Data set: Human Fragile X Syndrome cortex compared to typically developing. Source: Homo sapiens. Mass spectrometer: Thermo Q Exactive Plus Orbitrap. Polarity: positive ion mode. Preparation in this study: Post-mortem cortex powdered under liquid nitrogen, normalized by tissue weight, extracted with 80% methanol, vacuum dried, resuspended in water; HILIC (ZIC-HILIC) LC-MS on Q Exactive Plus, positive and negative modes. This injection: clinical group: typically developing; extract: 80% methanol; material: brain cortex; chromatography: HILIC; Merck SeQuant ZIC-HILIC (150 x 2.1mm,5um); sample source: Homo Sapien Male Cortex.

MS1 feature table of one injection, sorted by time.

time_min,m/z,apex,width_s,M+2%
5.17,101.041,2.1e5,17,-
5.17,224.114,1.5e5,23,-
5.17,114.128,1.2e5,17,-
5.20,152.071,6.8e5,25,-
5.20,94.040,5.9e5,23,-
5.20,132.096,3.6e5,16,-
5.20,127.056,1.5e5,8,-
5.20,102.128,1.5e5,97,-
5.20,178.086,1.5e5,24,-
5.20,280.162,1.5e5,28,-
5.22,243.185,6.6e5,6,-
5.22,141.139,5.2e5,147,-
5.22,94.066,4.7e5,20,-
5.22,208.099,2.8e5,21,-
5.22,129.139,2.6e5,17,-
5.22,143.118,2.4e5,21,-
5.22,125.107,1.6e5,14,-
5.22,275.106,1.4e5,38,-
5.22,209.118,1.1e5,16,-
5.24,148.097,3.8e5,24,-
5.24,269.137,1.9e5,21,-
5.24,136.038,1.9e5,10,-
5.24,134.060,1.8e5,17,-
5.27,252.053,2.4e5,31,-
5.27,243.170,1.8e5,31,-
5.27,142.087,1.2e5,7,-
5.29,192.065,6.5e5,18,-
5.29,160.025,5.3e5,24,-
5.29,136.995,4.3e5,13,-
5.29,86.094,3.1e5,6,-
5.29,159.021,2.8e5,14,-
5.29,296.063,1.7e5,23,-
5.29,295.075,1.2e5,27,-
5.31,132.097,6.5e5,8,-
5.31,246.145,3.9e5,47,-
5.31,133.099,3.1e5,8,-
5.31,224.038,2.1e5,11,-
5.31,136.076,2.0e5,20,-
5.31,146.060,1.9e5,17,-
5.31,87.094,1.5e5,20,-
5.31,311.040,1.4e5,24,-
5.31,120.044,1.1e5,11,-
5.31,132.089,8.4e4,18,-
5.34,137.035,7.3e5,7,-
5.34,137.058,5.0e5,8,-
5.34,100.022,7.5e4,10,-
5.38,156.042,5.6e5,7,-
5.38,246.108,3.2e5,25,-
5.38,370.233,1.9e5,33,-
5.38,172.112,1.8e5,6,-
5.38,215.139,1.2e5,21,-
5.38,111.044,1.2e5,27,-
5.38,143.154,8.2e4,16,-
5.41,132.097,5.4e5,20,-
5.41,227.114,4.0e5,38,-
5.41,133.099,3.2e5,10,-
5.41,377.117,2.9e5,17,-
5.41,269.211,1.7e5,31,-
5.41,221.092,1.5e5,14,-
5.41,158.117,1.3e5,13,-
5.41,239.148,1.3e5,18,-
5.43,132.106,4.3e5,18,-
5.43,259.103,4.2e5,23,-
5.43,269.124,1.2e5,20,-
5.43,165.139,1.1e5,7,-
5.43,263.061,6.6e4,13,-
5.48,76.076,7.0e5,16,-
5.48,85.029,5.4e5,13,-
5.48,204.131,3.8e5,25,-
5.48,502.409,1.8e5,43,-
5.50,127.062,1.1e5,13,-
5.50,144.138,1.0e5,21,-
5.50,211.200,9.9e4,18,-
5.50,86.006,8.6e4,14,-
5.50,242.077,8.6e4,17,-
5.53,120.090,7.1e5,8,-
5.53,118.078,5.9e5,7,-
5.53,89.060,7.3e4,10,-
5.53,121.072,6.2e4,14,-
5.55,85.029,5.1e5,10,-
5.55,176.066,9.6e4,13,-
5.55,262.110,9.6e4,14,-
5.55,417.376,9.6e4,8,-
5.55,239.102,9.3e4,16,-
5.57,205.120,1.9e5,9,-
5.57,214.127,1.0e5,13,-
5.57,293.056,9.1e4,9,-
5.57,328.096,7.0e4,14,-
5.57,162.073,6.6e4,11,-
5.60,140.068,7.2e5,23,-
5.60,273.121,5.8e5,14,-
5.60,172.112,4.7e5,13,-
5.60,94.065,3.5e5,6,-
5.60,118.127,2.9e5,14,-
5.60,279.134,1.4e5,16,-
5.60,177.135,1.4e5,31,-
5.60,284.197,1.2e5,14,-
5.60,295.201,9.4e4,11,-
5.62,96.081,4.8e5,109,-
5.62,242.083,3.7e5,13,-
5.62,271.074,2.0e5,16,-
5.62,147.076,1.5e5,30,-
5.62,459.169,1.4e5,14,-
5.62,275.171,9.2e4,20,-
5.62,281.085,8.2e4,14,-
5.64,257.053,6.4e5,21,-
5.64,321.202,3.4e5,20,-
5.64,110.072,2.6e5,44,-
5.64,303.191,2.3e5,18,-
5.64,106.087,1.4e5,26,-
5.64,821.850,1.0e5,6,-
5.67,118.078,7.2e5,24,-
5.67,193.155,6.9e5,17,-
5.67,118.099,4.9e5,16,-
5.67,173.092,1.9e5,23,-
5.67,210.087,1.5e5,25,-
5.67,74.098,1.0e5,17,-
5.67,217.155,8.4e4,13,-
5.69,118.072,6.1e5,16,-
5.69,537.168,2.7e5,18,-
5.69,200.049,1.7e5,18,-
5.69,118.122,1.6e5,24,-
5.69,292.048,1.4e5,20,-
5.69,310.059,1.4e5,27,-
5.69,91.320,1.3e5,18,-
5.69,166.097,1.2e5,24,-
5.69,124.059,1.1e5,21,-
5.71,509.160,6.1e5,17,-
5.71,102.055,5.2e5,10,-
5.71,118.045,5.0e5,23,-
5.71,952.980,3.4e5,20,-
5.71,575.124,3.2e5,20,-
5.71,118.105,2.2e5,20,-
5.71,118.108,2.1e5,17,-
5.71,80.050,1.9e5,30,-
5.71,151.056,1.9e5,21,-
5.71,118.058,1.7e5,21,-
5.71,274.093,1.5e5,37,-
5.71,81.045,1.0e5,17,-
5.71,232.129,9.4e4,23,-
5.74,231.097,1.6e5,23,-
5.74,286.096,1.1e5,9,-
5.74,270.085,8.7e4,17,-
5.76,308.047,3.5e5,26,-
5.76,85.048,1.5e5,18,-
5.79,105.057,2.7e5,17,-
5.79,212.090,1.5e5,21,-
5.81,267.109,1.0e5,20,-
5.81,953.982,9.3e4,20,-
5.81,183.149,8.9e4,76,-
5.83,118.065,5.3e5,17,-
5.83,118.096,5.3e5,10,-
5.83,151.058,3.7e5,17,-
5.83,309.042,2.7e5,26,-
5.83,141.066,1.3e5,28,-
5.83,314.146,8.7e4,17,-
5.86,106.049,2.7e5,19,-
5.86,134.031,2.0e5,14,-
5.86,190.077,1.7e5,14,-
5.86,85.011,1.7e5,11,-
5.86,124.059,1.1e5,63,-
5.88,126.066,3.6e5,20,-
5.88,249.152,3.4e5,30,-
5.88,118.129,2.9e5,14,-
5.88,288.191,1.5e5,33,-
5.90,87.027,6.9e5,17,-
5.90,823.892,2.3e5,26,-
5.90,205.093,2.1e5,14,-
5.90,156.158,1.2e5,16,-
5.90,248.124,1.0e5,19,-
5.90,412.219,8.3e4,22,-
5.90,117.058,7.7e4,10,-
5.93,227.079,6.5e5,16,-
5.93,150.065,3.3e5,16,-
5.93,143.073,1.4e5,14,-
5.93,105.001,1.3e5,9,-
5.93,193.133,1.1e5,22,-
5.93,153.041,1.0e5,16,-
5.93,115.055,1.0e5,22,-
5.93,341.135,9.2e4,10,-
5.93,86.006,8.4e4,48,-
5.95,970.937,4.0e5,17,-
5.95,150.053,3.0e5,16,-
5.95,91.320,2.4e5,16,-
5.95,407.203,1.3e5,23,-
5.95,639.382,4.6e4,10,-
5.98,144.982,7.2e5,6,-
5.98,273.090,6.7e5,24,-
5.98,170.060,4.2e5,19,-
5.98,243.053,3.1e5,14,-
5.98,258.108,2.9e5,29,-
5.98,188.062,2.4e5,14,-
5.98,160.076,1.7e5,10,-
5.98,211.200,1.2e5,50,-
5.98,110.060,1.0e5,39,-
5.98,140.011,7.7e4,33,-
5.98,175.131,7.1e4,36,-
5.98,203.091,7.0e4,16,-
5.98,239.043,5.7e4,16,-
6.00,189.087,7.4e5,19,-
